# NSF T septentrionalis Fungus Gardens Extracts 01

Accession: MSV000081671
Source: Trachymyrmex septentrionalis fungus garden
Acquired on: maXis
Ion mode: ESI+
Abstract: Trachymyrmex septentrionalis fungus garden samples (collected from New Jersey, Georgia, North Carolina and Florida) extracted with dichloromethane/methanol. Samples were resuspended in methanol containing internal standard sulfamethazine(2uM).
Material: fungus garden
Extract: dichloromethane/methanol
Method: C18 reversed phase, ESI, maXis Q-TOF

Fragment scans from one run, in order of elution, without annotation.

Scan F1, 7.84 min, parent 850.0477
ProductMz     Abund
===================
 848.4576         3
 847.6133         4
 847.4707         5
 846.5016         4
 808.9957        19
 807.9996       100
 807.9116         3
 787.4577         3
 786.4504         4
 765.4418         3
 758.3959         3
 701.5013         3
 675.9735         5
 625.3292         3
 611.3545         3
 551.4959         3
 517.3447         4
 516.4078         3
 513.3583         4
 505.2648         3
 504.0780         3
 497.2387         3
 485.3330         4
 483.3672         3
 466.2943         3
 421.3236         4
 415.1600         3
 392.2813         3
 375.1716         3
 342.0862         3
 340.0962         3
 299.2574         3
 285.1837         3
 269.1542         3
 185.0797         6
 184.0751        18

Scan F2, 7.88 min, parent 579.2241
ProductMz     Abund
===================
 579.2208        54
 571.8513         3
 562.2391         3
 552.2292         7
 551.2592        10
 551.2303         7
 547.2336        15
 537.2333         5
 536.2361        26
 535.2328        45
 520.1923         4
 519.2292         6
 519.1965         6
 518.2279        50
 517.2249       100
 508.2523         6
 507.2397         5
 506.1965         9
 491.2444         4
 489.2298         8
 485.2023         4
 480.2519         5
 479.2430         4
 478.2001         6
 475.2017         6
 474.2016         5
 472.3189         3
 466.1900         4
 463.2466         3
 409.1619         4
 357.2808         3
 282.3239         4
 273.1076         3
 254.0804         3
 245.1976         4
 226.1110         3

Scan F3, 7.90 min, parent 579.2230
ProductMz     Abund
===================
 579.2252        46
 552.2351         6
 551.2304         9
 548.2346         3
 547.2435         4
 536.2368        12
 535.2335        40
 533.2216         2
 523.2344         3
 520.2104         2
 519.2031         7
 518.2294        29
 517.2224       100
 508.2341         4
 507.2388         6
 507.1875         2
 506.1930         4
 505.1945         3
 502.2019         3
 491.2320         3
 489.2324         9
 477.1764         3
 475.1967         2
 463.2492         2
 438.2172         4
 435.2168         2
 426.1436         3
 421.2379         2
 315.0962         3
 192.1135         2

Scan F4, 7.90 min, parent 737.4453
ProductMz     Abund
===================
 737.4431       100
 735.4820         8
 735.3996         5
 734.4943         6
 617.2988         3
 603.4022         4
 585.3383         3
 577.5247         4
 576.5026         3
 564.4958         3
 551.4833         3
 549.4803         6
 520.2955         5
 519.2993         5
 507.3925         4
 497.0213         3
 481.3313         6
 479.3427         3
 459.2253         5
 456.7655         3
 432.3121         3
 398.2736         3
 388.2655         3
 376.9008         4
 333.2052         3
 329.2767         3
 315.2852         4
 306.1823         4
 303.1636         4
 261.1634         4
 259.1996         3
 229.1207         3
 223.1357         4
 213.0914         3
 189.0893         3
 184.0729         7

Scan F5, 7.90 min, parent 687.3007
ProductMz     Abund
===================
 669.4944        17
 656.2672        16
 653.2386        22
 651.4957        16
 640.2409        16
 638.6879        21
 628.2794        25
 624.2722        18
 623.2452        49
 614.2747        20
 601.3024        59
 600.2932       100
 590.5189        16
 589.5153        17
 587.2546        21
 585.2653        16
 580.2898        24
 575.2431        22
 568.2595        16
 563.2231        17
 554.4505        23
 554.2512        26
 553.2439        25
 507.4127        18
 483.2770        17
 435.2538        17
 423.2816        16
 404.3149        15
 387.3136        30
 313.2681        21
 259.0824        15
 255.2294        17
 205.1153        17
 203.1403        15
 190.1210        15
 190.0842        18

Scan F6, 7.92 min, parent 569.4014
ProductMz     Abund
===================
 569.4022       100
 567.3343         3
 567.2645        38
 549.2565        10
 540.2606         4
 539.2629         5
 538.2582        10
 524.2838         3
 523.2745         9
 522.2512         3
 509.3040         3
 505.2222         3
 493.2536         4
 480.2226         3
 479.2136         4
 478.2634         3
 473.4152         4
 471.3557         3
 450.2420         4
 447.2499         3
 446.1304         5
 401.2332         3
 360.1618         3
 344.2195         3
 340.1363         3
 325.2168         4
 297.1403         3
 291.1222         3
 267.2666         4
 263.3156         3
 250.1734         4
 244.1826         3
 201.1067         3
 195.1060         4
 184.0706         4
 182.0800         4

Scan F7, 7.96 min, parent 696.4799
ProductMz     Abund
===================
 694.4993         6
 693.2446         4
 680.2348         5
 679.3220         9
 677.2089         6
 665.4698         8
 664.4391         5
 652.3048         5
 638.4412         4
 612.2527         7
 606.8129         4
 597.4861         4
 589.5084         6
 576.2026         5
 525.4786         7
 524.4716         7
 523.4689        42
 522.3365         6
 494.3424         4
 400.3176         7
 399.3206         7
 395.3654         5
 364.3209         4
 353.3138         7
 317.1784         5
 313.2685         9
 304.0659         7
 303.0618         5
 271.0785         5
 265.1024         5
 253.1010         4
 243.1690         7
 239.1055         4
 185.1510         4
 185.0781         5
 184.0731       100

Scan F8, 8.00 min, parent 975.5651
ProductMz     Abund
===================
 975.5641       100
 973.5417         4
 943.7703         1
 918.4914         2
 916.3737         1
 824.4218         2
 681.3490         2
 676.4811         1
 661.3044         1
 645.2136         3
 643.1997         1
 631.4067         2
 597.3652         1
 575.4987         2
 551.5061         1
 549.4832         6
 549.3705         1
 517.0724         2
 515.3384         2
 481.2889         2
 445.3577         1
 437.2999         1
 411.3599         2
 384.2576         2
 367.0962         1
 336.2534         3
 335.2549         3
 335.1507         1
 334.2524         2
 327.2734         1
 323.1440         1
 282.2769         2
 261.2184         1
 260.2123         2
 259.2035         2
 219.1198         1

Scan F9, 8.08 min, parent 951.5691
ProductMz     Abund
===================
 951.5769        24
 949.6130        17
 948.6212        16
 887.4987        17
 643.2327        18
 627.4504        25
 610.4564        20
 609.4554        58
 581.4551        16
 551.4985        17
 550.4902        21
 549.4887        33
 541.2880        16
 530.3875        26
 529.3783        44
 489.3643        22
 487.3508        18
 469.2964        16
 453.2430        20
 385.1994        20
 377.0794        17
 365.2238        22
 349.2250        40
 348.1600        18
 347.2184        20
 335.2550       100
 321.2476        21
 283.0098        19
 276.2042        27
 275.1984        39
 273.1800        16
 261.1462        22
 229.1446        19
 228.1341        17
 215.1275        16
 194.1271        29

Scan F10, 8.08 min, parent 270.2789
ProductMz     Abund
===================
 270.2770       100
 239.1144        11
 235.0540         7
 230.1456        20
 212.1586        11
 178.0751        11

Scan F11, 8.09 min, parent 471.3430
ProductMz     Abund
===================
 471.3442        37
 469.4159         8
 469.3407        17
 468.4124        11
 454.4393        10
 449.2029         8
 439.3669         6
 438.3097         8
 437.3050         8
 436.2981        19
 413.3955        12
 412.3248         8
 411.3228        13
 410.3562         9
 395.3224        10
 387.3898         6
 369.3597        34
 368.3518       100
 341.2370        17
 335.3418        12
 313.0482         9
 312.2991        20
 311.2958        43
 309.2673         7
 303.2662         9
 275.2084        12
 270.1562        11
 260.1600        11
 252.1824        10
 251.1642        11
 225.1090        14
 223.0935        14
 215.0695        10
 213.0047        12
 205.1219        13

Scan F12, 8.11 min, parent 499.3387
ProductMz     Abund
===================
 499.3388       100
 497.3582         4
 497.2802         4
 485.3348         4
 483.3635         4
 481.3397         3
 479.3154         7
 436.2894         4
 421.3647         3
 418.3338         4
 417.3422         9
 411.3467         3
 403.3253         3
 400.3233         6
 399.3282        10
 399.1681         4
 386.3148         3
 385.3123        13
 375.3305         3
 375.1507         4
 364.1501         5
 357.3325         6
 352.2434         4
 341.2408         4
 330.3190         5
 328.0542         5
 297.2372         4
 287.2284         5
 284.2205         6
 259.1697         3
 223.2077         4
 217.1140         5
 213.1628         6
 205.1224         4
 193.0534         6
 179.0747         4

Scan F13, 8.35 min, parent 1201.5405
ProductMz     Abund
===================
 637.2614         2
 615.2546         2
 610.2704         4
 609.2708        10
 595.2837         9
 594.2788        33
 593.2757       100
 539.2376         4

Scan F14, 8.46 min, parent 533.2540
ProductMz     Abund
===================
 533.2560       100
 531.3560         2
 521.2395         1
 518.2128         1
 508.2788         1
 507.3195         1
 505.2564         3
 505.2045         2
 502.3225         1
 499.3047         1
 495.3400         1
 476.2160         1
 475.2727         2
 474.2460         2
 461.2668         3
 460.2306         2
 459.2250         1
 448.2539         1
 423.1963         2
 363.1781         1
 341.1798         1
 337.1836         2
 319.1562         1
 311.0694         1
 256.1292         2
 247.0880         1
 243.1418         1
 243.1071         1
 235.0788         1
 223.0933         2
 217.1194         1
 203.1123         2
 201.1285         2
 199.1472         1
 186.0829         1
 173.1243         2

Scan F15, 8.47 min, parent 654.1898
ProductMz     Abund
===================
 654.1912         2
 652.2837         8
 651.2791        16
 615.2581         2
 598.1636         3
 597.1669        10
 596.1683        45
 595.1705        38
 594.2828         3
 594.1683       100
 591.2621         4
 591.1721         2
 541.2416         3
 540.2438        26
 539.2405        50
 537.1743         3
 523.1414         3
 522.1384         5
 521.1334         4
 520.1387         5
 496.1515         4
 494.1558        12
 370.3065         2
 369.3110         5
 352.2947         4
 351.3010         5
 333.2881         4
 237.2188         2

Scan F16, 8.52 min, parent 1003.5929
ProductMz     Abund
===================
 621.2802         2
 595.2807        11
 594.2781        37
 593.2762       100
 592.2647        22
 591.2581        59
 536.2755         2
 535.2629         3
 533.2552         5

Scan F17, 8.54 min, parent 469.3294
ProductMz     Abund
===================
 469.3279        21
 467.3416        25
 467.3118         6
 454.1981         3
 453.3811         7
 452.3994        10
 448.3456         9
 440.2845         5
 437.3394         6
 425.1106         7
 419.3011         3
 397.2574         7
 383.2502         5
 357.2278         4
 357.1184         8
 332.1847         5
 309.2219         7
 301.1411         6
 287.2040        14
 285.1552         7
 276.1747         6
 265.2068         3
 265.1732         8
 257.1911         7
 249.1531        10
 249.0761         6
 215.1991         5
 213.1108         5
 205.0558        11
 189.0396         8
 188.1492         7
 188.0417        42
 187.0395       100
 186.0879         9

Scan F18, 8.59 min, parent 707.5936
ProductMz     Abund
===================
 707.5886        46
 705.4980        18
 705.4420        11
 704.5516        19
 704.4713        11
 689.5949        11
 644.4252        11
 622.2928        11
 590.5338        17
 579.9852         9
 565.5117        29
 564.5067        46
 563.4997       100
 537.4935        14
 467.3722        11
 450.2000        10
 430.3314        13
 429.3374        25
 412.3554        14
 412.3081        11
 411.3221        84
 394.2989        18
 393.3138        18
 388.2549         9
 376.2856        14
 375.3025        48
 365.3156        12
 316.2855         9
 299.2540        11
 294.2784        21
 282.2867        13
 279.2728        11
 271.1767         9
 261.2246        12
 237.1634         8
 217.1974        11

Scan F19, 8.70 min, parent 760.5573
ProductMz     Abund
===================
 603.5250         7
 599.4962        14
 598.4883        41
 597.4838        27
 581.4926         8
 580.4877         7
 563.4840         8
 562.4937        10
 547.4927        10
 546.4946        10
 528.4708        16
 516.4851         7
 504.4774         9
 450.3594         7
 436.3364        15
 435.2560         7
 392.3118         9
 318.2493        10
 308.2556        25
 292.2631        15
 291.2417        26
 290.2503        26
 275.2397        21
 274.2519        27
 273.2618        20
 273.2129         7
 272.2581        44
 263.2357         7
 261.2166        11
 257.2262        22
 254.2558        10
 231.2104         7
 187.1464         9
 186.0768         7
 184.0735       100
 182.1161         7

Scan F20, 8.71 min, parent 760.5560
ProductMz     Abund
===================
 758.5803         8
 758.4987        21
 599.4944        18
 598.4927        69
 597.4854        47
 581.5070        10
 580.4867        15
 564.5003        10
 546.4854        13
 528.4745         9
 516.4695        13
 504.4871         9
 491.2804        10
 433.2280         8
 392.3190         9
 362.3008        13
 326.2675         8
 325.2885         8
 317.2457        15
 308.2564        16
 292.2642        40
 291.2485        14
 290.2470        33
 283.2776         8
 283.1328         8
 278.2527        13
 275.2301        18
 274.2537        43
 274.2223        11
 273.2211        18
 272.2594        40
 263.2535        10
 261.2284        20
 257.2251        23
 245.2245        30
 184.0748       100

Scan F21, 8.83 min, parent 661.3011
ProductMz     Abund
===================
 661.3005        21
 659.4871        12
 659.4322         8
 605.2701        10
 601.2806        15
 600.4103        10
 580.7983         9
 577.2816         8
 576.2672        29
 575.2620       100
 575.2040         8
 564.5063        38
 563.5055        80
 548.2756        11
 547.2671        23
 545.2579         8
 517.2477         8
 516.2385        21
 515.2460        47
 505.3295        11
 487.2493        22
 473.2369        18
 460.2148        11
 459.2188        23
 453.2934         9
 447.3000        20
 389.2482        10
 369.3134        31
 365.3179        11
 352.2837        13
 351.3055        22
 348.2388         8
 269.0789         9
 244.1269         8
 239.2383        10
 229.1910         7

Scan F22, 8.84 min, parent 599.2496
ProductMz     Abund
===================
 599.2416        88
 597.5014        22
 596.4854        17
 596.2764        29
 571.2487        19
 568.2347        15
 567.2239        73
 539.2843        15
 539.2260        72
 536.2079        23
 535.2073        15
 525.2124        46
 512.2386        34
 512.1979        21
 482.2337        30
 481.2207       100
 439.2123        17
 417.1430        17
 401.2847        14
 335.1598        17
 299.0615        18
 294.1095        16
 290.2101        15
 278.1424        18
 263.2315        20
 245.2326        34
 238.0595        17
 235.2408        25
 228.2049        14
 221.2287        20
 195.0973        15
 193.1667        16
 189.1700        17
 185.0623        16
 177.0972        15
 165.0674        17

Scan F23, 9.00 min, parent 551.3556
ProductMz     Abund
===================
 549.4015        15
 549.3423        30
 548.5168        24
 548.4275        19
 545.9452        23
 522.2396        19
 503.2440        18
 492.3339        45
 491.3377        67
 453.9521        22
 441.3741        15
 440.2324        17
 439.2333        36
 437.1887        19
 435.3939        16
 431.3023        16
 427.6951        23
 393.8543        25
 381.3936        26
 379.2130        17
 377.2042        19
 351.2212        25
 346.2249        19
 323.2394        19
 303.1640        18
 291.1404        31
 289.2144        15
 266.1467        18
 263.0828        23
 250.1434        15
 238.0686        16
 225.0459        16
 205.0788        30
 201.9557        20
 193.0862        21
 185.0804       100

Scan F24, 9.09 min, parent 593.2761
ProductMz     Abund
===================
 593.2751       100
 591.4821         4
 591.4068         8
 591.3583         8
 591.2655        11
 590.5803         4
 590.4541         5
 590.4014         7
 578.5129         2
 575.3581         3
 550.2550         3
 543.3762         4
 534.4101         3
 534.2544        10
 533.2506        34
 532.3677         2
 531.2395         3
 517.2106         3
 487.2464         5
 484.3619         3
 480.2704         4
 479.2747         2
 478.2667         4
 473.2730         3
 466.7296         3
 461.2337         4
 355.0584         2
 346.1574         3
 344.9781         2
 341.0323         3
 335.2126         2
 313.0723         2
 307.1414         3
 303.3254         3
 297.1114         3
 198.1565         2

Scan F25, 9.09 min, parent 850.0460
ProductMz     Abund
===================
 847.5446        15
 846.5374        13
 839.0175         4
 835.6221         4
 833.5663         4
 828.6075         5
 810.0101         5
 808.9988        11
 808.0029       100
 796.6240         4
 788.5197         9
 787.5233         4
 786.5235         4
 675.3931         4
 667.4329         6
 664.3678         5
 608.2792         4
 607.2877        14
 524.1667         4
 501.2618         4
 494.1327         6
 439.3100         5
 403.2484         5
 368.3300         4
 357.0094         4
 356.0847         4
 345.1658         6
 324.1227         4
 294.2569         4
 277.1369         4
 269.1512         4
 243.1338         5
 241.2006         4
 217.1987         4
 200.1547         4
 184.0707         9

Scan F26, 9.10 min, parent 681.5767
ProductMz     Abund
===================
 681.5716        52
 678.4334         4
 664.5626        11
 663.5702         6
 646.5350         6
 645.5539         8
 585.4896         6
 564.5106         4
 563.5024        29
 538.5097         7
 452.3303         6
 411.3598        14
 404.3239         7
 403.3149        52
 387.3025         4
 386.3114        14
 385.3056       100
 383.3197         6
 379.3347         5
 377.3186         5
 369.2777         5
 368.2806        34
 367.2972        31
 350.2845        14
 349.2825        56
 348.3211         5
 339.3001        23
 331.2714         7
 321.2936         5
 279.2678        15
 270.2483         6
 261.2602         7
 252.2486         4
 235.2050        12
 225.2196         5
 174.0797         5

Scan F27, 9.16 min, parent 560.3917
ProductMz     Abund
===================
 560.3953        82
 558.3788         8
 536.2757        14
 535.2704       100
 527.3857         3
 504.2500         5
 503.2430        59
 500.3696         6
 488.2586         3
 477.2182         4
 476.2187        21
 461.1993         2
 449.2660         7
 448.2667        34
 447.2498         4
 447.1799         2
 446.2499         4
 422.2499         3
 421.2393         2
 388.2456         3
 334.1215         3
 318.1284         3
 279.1754         2
 276.1180         3
 239.1461         2
 237.1358         4
 236.1297        14
 221.0829         2
 208.1349         4
 204.0713         4
 199.0983         4
 197.0849         3
 193.0931         2
 181.1205         6
 181.0913         3

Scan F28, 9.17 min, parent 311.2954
ProductMz     Abund
===================
 311.2990        39
 291.1070        14
 280.2561        29
 260.8636        27
 254.1274        36
 228.2368       100
 223.0302        47
 214.2179        30
 201.1281        42
 201.0000        42
 200.8587        30
 179.0908        52

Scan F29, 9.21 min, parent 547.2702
ProductMz     Abund
===================
 547.2707       100
 545.3842         4
 544.3878         2
 530.3726         2
 523.3007         2
 522.3030         1
 521.2983         3
 520.2829         5
 520.2339         1
 519.2713         4
 518.2579         1
 518.2197         1
 513.3787         1
 474.2474         2
 473.2353         2
 459.2643         2
 448.3802         1
 447.2344         2
 446.1948         1
 434.2491         3
 432.2274         1
 430.1648         1
 424.2622         3
 410.3586         1
 402.1959         1
 351.2635         2
 337.0527         2
 329.2145         1
 306.2800         1
 291.0743         2
 283.0951         1
 267.1975         2
 243.1477         1
 219.1681         1
 217.1642         1
 191.1451         2

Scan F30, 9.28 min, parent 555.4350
ProductMz     Abund
===================
 552.2939         5
 540.4328         3
 538.4718         3
 423.3180         3
 409.2987         3
 398.8357         2
 393.2882         4
 392.3000         7
 391.2826        52
 366.3689         2
 366.2742         4
 336.0757         3
 334.1367         3
 314.2070         3
 300.2107         3
 299.0546         3
 297.9877         3
 279.1522         5
 255.1411         6
 254.1383        19
 252.1199         6
 244.0700         3
 237.1326        12
 236.1281       100
 235.1258         3
 234.1117         5
 229.1164         3
 228.1353         5
 225.0609         3
 218.1136         5
 209.1542         4
 209.1210         8
 208.1332        10
 206.1113         3
 190.1232        16
 173.1347         3

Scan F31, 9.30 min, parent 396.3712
ProductMz     Abund
===================
 396.3690       100
 394.3032        14
 339.3015        20
 330.3187        12
 329.3208        11
 316.3123        16
 315.3048        15
 301.2914        16
 299.2725        14
 290.2952        15
 283.2386        13
 276.2717        15
 261.2635        17
 256.2126        13
 255.2094        59
 241.1971        76
 235.2419        15
 233.2249        11
 227.1804        22
 217.2037        17
 215.1781        42
 214.1670        36
 213.1645        86
 201.1647        25
 200.1543        14
 199.1470        86
 189.1724        22
 188.1473        11
 187.1814        11
 187.1487        71
 186.1359        13
 185.1328        39
 177.1848        11
 175.1450        12
 173.1290        21
 171.1169        32

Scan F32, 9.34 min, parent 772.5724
ProductMz     Abund
===================
 772.5660        17
 770.4902         3
 614.5231         9
 613.5245        21
 611.4789         9
 586.4850         3
 576.5427         3
 574.5386         5
 573.5120         7
 572.4968         6
 558.5522         3
 558.5188         3
 556.3215         3
 554.5071         4
 439.3579         7
 420.3439         7
 333.2393         3
 309.2623         3
 308.2643         4
 304.2620         5
 302.2900         3
 300.2862        17
 294.2787         3
 291.2299        10
 291.1902         4
 290.2479        17
 278.2437         5
 277.2544         6
 276.2712        12
 273.2237         9
 262.2516         4
 261.2260         7
 259.2402         5
 194.9999         4
 185.0750        10
 184.0738       100

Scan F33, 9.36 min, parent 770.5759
ProductMz     Abund
===================
 768.5295         4
 649.3837         4
 627.5159         4
 626.5199         5
 625.5057         4
 614.5373         9
 613.5208        17
 611.4752         5
 604.5381        11
 603.5258         3
 576.5300         3
 573.5123         4
 572.5042         9
 558.5403         4
 522.3541         4
 507.4137         4
 505.3317         3
 465.2185         4
 422.3577         3
 397.3536         4
 355.2310         4
 353.3110         6
 326.2502         4
 317.2439         3
 308.2616        10
 300.2892         5
 290.2468        10
 273.2202         9
 259.2067         5
 255.2204         6
 220.0887         4
 189.1695         4
 185.0749         4
 184.0739       100
 177.1288         3
 170.1138         3

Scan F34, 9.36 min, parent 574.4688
ProductMz     Abund
===================
 557.4578        26
 556.4579        44
 546.4152        18
 542.4344        53
 538.4448        20
 527.4645        12
 525.4398        48
 524.7129        12
 524.4354       100
 522.4091        13
 517.3486        18
 516.3555        13
 506.4246        29
 485.2286        13
 465.2361        15
 463.2117        13
 461.2997        12
 447.3809        17
 430.4167        15
 395.3679        14
 371.2527        13
 368.3840        13
 363.1339        12
 320.1976        13
 294.2842        13
 293.2047        13
 287.2519        14
 277.2147        13
 276.0856        12
 255.0783        12
 206.1045        15
 200.0736        20
 199.1122        12
 196.1491        21
 192.0959        18
 176.0795        15

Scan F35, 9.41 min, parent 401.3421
ProductMz     Abund
===================
 401.3448        74
 383.3286        17
 381.3888         8
 381.3074         9
 361.2412         9
 356.3420         6
 341.2936         9
 340.2813         7
 304.3133         6
 303.3065        19
 302.2938         8
 301.1665         8
 292.0771        11
 291.3039        10
 291.1111         9
 278.2205         9
 276.2707        27
 275.2754       100
 233.1495        13
 232.2167         9
 229.1560        10
 225.1613        11
 219.2057         9
 217.1615         7
 215.1443        15
 207.2041         7
 206.1976         7
 206.1239         7
 205.1238        10
 193.1911         8
 191.1745        12
 185.1433         9
 179.1746         8
 177.1679        30
 173.1282         8
 171.1229         7

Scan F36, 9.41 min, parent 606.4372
ProductMz     Abund
===================
 606.4394        36
 604.4715         6
 549.2746         7
 548.2852        14
 547.2718        28
 495.3206         6
 494.3172        12
 493.3587         5
 459.2256         6
 435.3065        11
 434.2907        58
 383.1941         6
 382.1804        11
 365.1848         7
 364.1707        14
 351.2650         6
 337.1833        14
 336.1815        54
 322.1654        54
 304.1519         7
 295.1606         7
 285.2054         4
 277.1613        12
 276.1606       100
 258.1505        49
 235.1339        36
 234.1514         9
 230.1577         5
 223.1714         5
 217.1265        25
 216.1384         7
 199.1422         5
 193.1202         4
 190.1190         7
 184.0743         5
 177.0873         6

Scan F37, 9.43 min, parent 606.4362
ProductMz     Abund
===================
 606.4305        43
 604.5873        11
 604.3996         7
 603.4712         7
 603.4256         6
 548.2751        35
 547.2721        54
 531.2325         6
 520.2499         8
 506.2719         7
 496.3256        11
 494.2954        16
 488.2544         9
 461.2302         8
 448.3462         8
 435.2909        24
 434.2880        53
 382.1834        13
 364.1950        12
 340.1749         7
 337.1826        25
 336.1791        55
 323.1658        24
 322.1651        47
 305.2644         6
 304.1536        13
 294.2813        17
 294.1715         7
 277.1631         6
 276.1594       100
 258.1499        70
 251.1608         8
 248.1205         7
 235.1342        13
 218.1258         6
 217.1233        22

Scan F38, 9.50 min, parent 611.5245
ProductMz     Abund
===================
 611.5289        18
 609.5366        15
 609.4366       100
 609.3359        24
 609.2822        36
 608.4885        15
 608.2931        59
 593.4918        13
 559.2377        14
 554.2604        14
 548.2788        52
 547.2831        14
 541.4683        13
 540.2892        14
 531.2400        13
 494.2511        14
 480.1818        14
 474.2152        15
 442.3341        16
 428.2974        12
 427.3247        15
 411.3612        18
 335.2613        15
 333.2760        14
 325.1425        13
 324.1600        12
 302.2145        15
 301.2566        15
 284.0504        15
 282.2513        16
 266.1027        13
 246.2349        16
 245.2340        18
 238.1043        15
 222.2247        13
 191.1820        24

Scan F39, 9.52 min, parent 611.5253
ProductMz     Abund
===================
 609.5273        15
 609.4329        61
 609.3012       100
 609.2155        15
 608.6161        21
 608.4742        23
 608.3550        32
 608.2960        85
 604.2681        16
 591.2720        33
 573.4410        14
 559.2269        17
 550.2524        19
 549.2867        59
 548.2726        64
 547.2914        15
 531.2614        19
 492.2416        21
 451.1939        17
 381.2896        15
 354.1367        21
 353.1901        44
 331.1313        18
 325.1441        16
 315.2739        22
 305.1930        14
 284.1578        15
 278.2505        22
 262.1242        14
 257.1132        14
 249.0516        14
 238.1044        15
 224.1276        16
 218.1952        17
 197.1875        14
 194.0830        17

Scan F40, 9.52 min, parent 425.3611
ProductMz     Abund
===================
 425.3619       100
 423.4689        16
 423.3307         4
 414.2404         4
 411.3506         4
 391.3935         4
 391.2828         4
 366.3095         4
 351.3160         5
 344.1846         4
 330.6670         5
 311.2784         5
 310.2162         4
 303.2040         4
 289.2973         4
 283.2493         4
 281.1604         4
 269.1827         5
 245.2205         4
 243.0521         4
 242.2030         4
 241.1514         4
 233.0256         5
 231.2062         4
 227.1778         5
 219.1485         5
 215.1793         4
 195.0630         4
 194.1631         5
 190.1756         4
 189.1567         4
 189.0033         5
 187.1485         5
 174.1019         6
 172.1242         4
 170.0196         4
